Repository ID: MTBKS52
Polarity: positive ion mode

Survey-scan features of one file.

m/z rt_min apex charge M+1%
603.135 3.86 1.3e2 1 29
563.139 3.86 1.1e2 - -
580.138 3.86 8.0e1 - -
613.133 3.86 7.9e1 - -
634.061 3.86 6.7e1 - -
635.078 3.86 5.8e1 - -
245.187 3.87 7.5e1 - -
565.149 3.89 4.0e3 1 36
587.139 3.89 1.3e2 - -
547.149 3.90 1.0e2 - -
723.091 3.91 6.5e1 - -
233.085 3.91 6.4e1 - -
1221.309 3.92 8.9e1 - -
612.165 3.93 2.6e3 1 30
449.105 3.93 2.2e2 - -
633.142 3.93 1.9e2 1 27
664.074 3.93 1.9e2 - -
610.153 3.93 1.8e2 - -
665.081 3.93 1.6e2 - -
643.148 3.93 1.3e2 - -
1274.232 3.93 1.0e2 - -
609.142 3.93 7.1e1 - -
612.748 3.93 5.8e1 - -
515.136 3.94 7.9e1 - -
595.169 4.00 2.3e2 1 30
581.148 4.00 6.5e1 - -
337.057 4.01 7.0e1 1 22
652.799 4.03 5.8e1 2 76
587.138 4.06 1.1e2 - -
565.150 4.07 2.8e3 1 32
245.189 4.07 7.4e1 - -
547.143 4.07 6.9e1 1 43
727.207 4.08 9.7e1 - -
340.073 4.08 5.3e2 - -
341.081 4.08 1.4e2 - -
730.049 4.08 1.3e2 1 69
437.990 4.08 1.2e2 1 19
434.019 4.09 7.6e1 - -
449.101 4.12 1.7e3 - -
450.110 4.12 4.6e2 1 25
448.097 4.13 9.6e1 - -
565.147 4.16 4.6e3 1 38
587.138 4.16 2.2e2 1 30
618.071 4.16 6.5e1 - -
619.074 4.16 6.4e1 - -
592.108 4.16 5.7e1 - -
547.142 4.17 2.0e2 - -
1183.220 4.17 6.6e1 - -
303.145 4.18 6.9e1 - -
236.180 4.26 3.5e2 - -
596.171 4.29 4.1e3 1 33
433.112 4.29 4.6e2 1 25
617.148 4.29 2.8e2 1 28
648.079 4.29 2.6e2 - -
649.085 4.29 2.0e2 1 34
1242.239 4.29 2.0e2 1 96
1211.309 4.29 1.4e2 - -
480.223 4.34 3.8e2 1 27
595.168 4.38 3.1e2 - -
757.198 4.39 3.5e3 1 37
565.154 4.39 1.8e2 1 35
395.097 4.39 7.3e1 - -
179.069 4.39 6.4e1 - -
811.115 4.39 5.8e1 - -
779.184 4.40 9.0e1 1 45
626.181 4.42 3.4e3 1 28
787.207 4.42 2.6e3 1 38
482.236 4.42 2.6e2 1 27
647.157 4.42 2.1e2 1 42
463.122 4.42 1.9e2 - -
679.092 4.42 1.4e2 1 29
1302.254 4.42 9.4e1 1 94
681.125 4.42 7.9e1 - -
482.242 4.43 2.0e2 - -
678.090 4.43 1.7e2 - -
480.223 4.46 3.5e2 1 29
483.242 4.50 5.9e1 - -
130.968 4.50 5.6e1 - -
683.145 4.53 5.6e2 1 38
433.111 4.56 5.1e2 1 24
347.171 4.63 1.4e2 - -
339.071 4.64 1.6e2 - -
503.191 4.66 4.4e2 1 29
543.182 4.66 1.0e2 - -
323.130 4.66 9.0e1 - -
520.191 4.66 8.9e1 1 34
358.140 4.66 8.2e1 - -
538.228 4.66 7.0e1 - -
757.200 4.67 1.9e2 1 45
311.130 4.67 9.7e1 - -
787.211 4.68 6.3e1 1 48
147.044 4.68 1.9e2 - -
463.121 4.72 5.1e2 1 22
449.106 4.74 1.6e2 1 21
339.079 4.75 6.9e1 - -
321.062 4.77 8.9e1 1 19
823.203 4.85 1.2e2 - -
147.044 4.85 9.3e1 - -
801.224 4.85 5.0e3 1 40
855.143 4.85 5.6e1 - -
741.203 4.86 4.5e3 1 37
763.181 4.86 7.4e1 - -
493.133 4.87 2.9e2 1 27
331.081 4.87 2.9e2 - -
772.216 4.88 3.4e3 1 31
793.193 4.88 1.9e2 - -
825.135 4.88 1.2e2 - -
793.200 4.89 2.1e2 - -
1594.343 4.89 5.8e1 - -
385.128 4.90 6.2e1 - -
655.190 4.91 2.1e2 1 30
347.078 4.92 6.5e1 - -
182.194 4.97 6.3e1 - -
639.192 5.03 9.8e2 1 32
577.154 5.10 2.7e2 1 32
625.178 5.12 2.2e2 1 31
741.203 5.12 5.0e2 1 42
801.226 5.15 8.8e1 1 49
771.214 5.17 3.2e2 1 42
128.952 5.17 6.0e1 - -
353.086 5.23 2.1e2 1 21
859.189 5.26 3.5e2 1 43
1038.179 5.29 9.6e1 1 84
592.058 5.29 6.1e1 1 37
493.123 5.30 3.4e3 1 36
985.260 5.30 4.9e2 1 53
495.140 5.30 3.3e2 - -
331.078 5.30 8.0e1 1 16
588.080 5.30 7.3e1 - -
829.189 5.31 9.4e1 - -
463.123 5.33 2.2e2 1 27
659.193 5.47 8.6e1 - -
831.235 5.50 1.8e2 1 46
493.133 5.52 3.4e2 1 27
494.134 5.52 9.7e1 - -
689.206 5.54 4.6e2 1 35
659.196 5.64 1.2e2 1 47
719.217 5.64 7.2e1 - -
130.967 5.67 7.3e1 - -
801.223 5.67 2.2e2 1 47
689.209 5.72 5.3e2 1 36
411.039 5.78 2.4e2 1 19
130.968 6.12 6.6e1 - -
689.205 6.13 7.9e1 1 44
689.205 6.29 7.0e1 - -
128.953 6.40 6.3e1 - -
158.962 6.46 1.3e2 - -
729.202 6.47 7.3e1 - -
113.965 6.68 7.4e1 1 16
130.968 6.96 7.2e1 - -
599.304 7.00 6.0e1 - -
331.079 7.08 4.1e2 1 23
527.156 7.10 2.3e2 - -
276.206 7.15 1.0e2 1 15
351.212 7.16 6.2e2 1 23
275.199 7.16 5.0e2 - -
293.211 7.16 3.1e2 - -
710.371 7.16 2.9e2 1 67
364.134 7.16 1.5e2 1 32
195.138 7.16 1.4e2 - -
713.380 7.16 8.0e1 - -
149.134 7.16 6.3e1 - -
266.062 7.17 7.8e1 - -
158.962 7.24 1.4e2 - -
527.159 7.30 1.3e2 - -
366.149 7.58 8.2e1 - -
353.228 7.59 6.0e2 - -
295.226 7.59 3.6e2 - -
714.400 7.59 3.3e2 1 72
277.217 7.59 2.6e2 1 18
195.138 7.59 2.3e2 - -
307.087 7.59 9.6e1 - -
385.167 7.59 9.1e1 - -
149.133 7.59 8.3e1 - -
387.170 7.59 5.9e1 - -
161.132 7.69 3.5e2 1 14
482.231 7.69 3.4e2 - -
483.238 7.69 1.9e2 - -
197.153 7.69 1.4e2 - -
269.084 7.69 1.3e2 1 19
237.146 7.69 7.1e1 - -
180.149 7.69 6.8e1 - -
279.092 7.70 1.3e2 1 21
238.067 7.70 1.2e2 - -
128.953 7.86 7.0e1 - -
549.305 7.95 4.0e2 1 33
638.239 7.96 1.5e2 1 55
301.251 7.96 1.0e2 - -
531.297 7.96 9.7e1 1 34
568.319 7.96 6.2e1 - -
128.953 8.57 6.2e1 - -
130.968 9.03 6.6e1 - -
795.335 9.11 1.5e2 - -
474.247 9.11 1.0e2 - -
387.176 9.12 1.0e3 1 28
409.162 9.12 3.8e2 1 27
105.070 9.12 1.5e2 - -
418.222 9.12 1.5e2 1 29
121.065 9.12 1.0e2 1 13
466.227 9.12 7.8e1 - -
